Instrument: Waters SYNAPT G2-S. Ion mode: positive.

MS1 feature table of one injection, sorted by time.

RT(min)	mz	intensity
17.13	780.242	5.4e2
17.13	109.101	5.1e2
17.13	193.145	5.1e2
17.13	540.443	4.8e2
17.19	644.487	6.8e2
17.19	325.211	6.4e2
17.19	651.140	6.0e2
17.19	678.477	5.5e2
17.19	809.745	5.4e2
17.19	807.710	4.5e2
17.19	279.206	4.1e2
17.19	759.565	3.5e2
17.25	432.277	7.0e2
17.25	818.669	6.8e2
17.25	207.149	6.3e2
17.25	765.213	6.1e2
17.25	430.386	5.7e2
17.25	807.719	5.5e2
17.25	459.279	5.5e2
17.25	789.625	5.4e2
17.33	402.358	5.7e2
17.33	211.180	5.7e2
17.33	225.161	5.0e2
17.33	239.175	4.7e2
17.33	299.022	3.7e2
17.39	832.690	5.7e2
17.39	608.386	5.4e2
17.39	117.091	4.8e2
17.39	844.680	4.8e2
17.39	167.117	3.8e2
17.47	268.994	5.8e2
17.47	158.191	4.9e2
17.47	230.140	4.7e2
17.47	369.427	4.3e2
17.47	769.623	3.2e2
17.53	825.773	7.2e2
17.53	252.196	7.1e2
17.53	833.732	6.1e2
17.53	694.180	5.8e2
17.53	487.509	5.4e2
